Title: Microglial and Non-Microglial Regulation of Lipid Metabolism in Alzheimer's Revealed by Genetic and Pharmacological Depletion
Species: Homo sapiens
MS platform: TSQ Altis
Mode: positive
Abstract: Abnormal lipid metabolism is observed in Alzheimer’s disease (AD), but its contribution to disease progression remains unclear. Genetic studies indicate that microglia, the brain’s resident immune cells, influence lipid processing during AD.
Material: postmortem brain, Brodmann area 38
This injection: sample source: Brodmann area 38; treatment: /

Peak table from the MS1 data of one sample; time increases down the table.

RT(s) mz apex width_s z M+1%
8 665.4 7.1e5 4 - -
10 662.6 8.6e5 8 - -
11 599.3 9.2e5 6 - -
14 696.6 9.5e5 23 - -
14 706.1 5.1e5 28 - -
14 700.1 5.1e5 4 - -
14 726.0 3.8e5 14 - -
15 567.5 6.4e5 16 - -
15 889.7 5.4e5 8 - -
15 568.4 5.1e5 13 - -
15 705.0 4.4e5 7 - -
15 615.2 4.2e5 20 - -
17 822.7 8.0e5 9 1 72
17 746.8 5.5e5 11 - -
17 821.6 4.7e5 14 - -
18 630.5 6.7e5 26 - -
18 690.7 4.1e5 20 - -
18 654.0 4.0e5 12 - -
19 571.0 1.0e6 5 - -
19 571.6 5.5e5 19 - -
19 751.7 4.5e5 13 - -
19 771.4 4.5e5 11 - -
19 846.0 4.2e5 7 1 82
19 721.2 4.1e5 18 - -
19 748.9 3.9e5 9 - -
20 600.9 6.1e5 25 - -
20 693.7 5.4e5 9 - -
20 639.3 5.2e5 25 - -
20 580.9 4.3e5 7 - -
20 578.2 4.2e5 25 - -
21 651.8 7.2e5 8 - -
21 732.1 6.4e5 11 - -
21 629.7 6.2e5 7 - -
21 728.5 6.2e5 14 - -
21 662.1 5.7e5 21 - -
21 637.1 5.5e5 11 - -
21 687.9 4.3e5 16 - -
21 602.9 4.2e5 13 - -
21 561.3 4.2e5 26 - -
22 617.1 7.0e5 20 - -
22 619.8 6.1e5 19 - -
22 804.4 6.0e5 16 - -
22 553.1 4.9e5 15 - -
22 744.9 4.7e5 15 - -
22 537.3 4.7e5 29 - -
22 564.2 4.1e5 25 - -
23 710.2 9.7e5 6 - -
23 712.5 8.5e5 295 - -
23 821.4 5.3e5 10 - -
23 750.0 4.1e5 5 - -
23 729.0 4.1e5 22 - -
23 604.1 4.0e5 17 - -
23 677.0 4.0e5 11 - -
24 625.3 9.2e5 25 - -
24 704.1 8.8e5 288 1 53
24 581.4 7.2e5 38 - -
24 693.5 7.1e5 13 - -
24 684.5 6.6e5 13 - -
24 718.8 6.4e5 24 - -
24 671.5 6.2e5 14 - -
24 656.1 6.0e5 4 - -
24 887.7 4.6e5 22 - -
24 591.5 4.5e5 26 - -
24 503.3 4.3e5 37 - -
24 662.9 3.8e5 9 - -
25 661.5 6.5e5 20 - -
25 577.2 6.2e5 30 - -
25 634.9 5.7e5 13 - -
25 665.8 4.7e5 14 - -
26 569.0 5.0e5 10 - -
26 722.0 4.6e5 11 - -
27 714.1 7.8e5 10 - -
27 656.3 6.0e5 20 - -
27 676.0 5.0e5 9 - -
27 824.7 4.6e5 34 - -
27 555.2 4.0e5 19 - -
28 670.3 6.3e5 23 - -
28 668.1 5.4e5 33 - -
28 716.0 4.5e5 7 - -
28 778.4 4.3e5 18 - -
28 928.0 4.1e5 16 - -
29 640.2 1.0e6 283 - -
29 779.2 7.7e5 15 - -
29 644.8 7.6e5 26 1 46
29 603.4 6.6e5 25 - -
29 649.1 5.8e5 24 - -
29 609.1 5.5e5 16 - -
29 582.9 4.9e5 39 - -
29 570.3 4.5e5 25 - -
29 540.8 4.0e5 8 - -
29 853.0 3.9e5 19 - -
30 758.3 8.3e5 13 - -
30 631.8 7.6e5 17 - -
30 840.6 6.3e5 22 - -
30 673.7 6.2e5 17 - -
30 580.9 5.2e5 7 - -
30 618.0 5.0e5 29 - -
30 591.9 4.5e5 28 - -
31 596.3 1.0e6 17 - -
31 595.4 1.0e6 17 - -
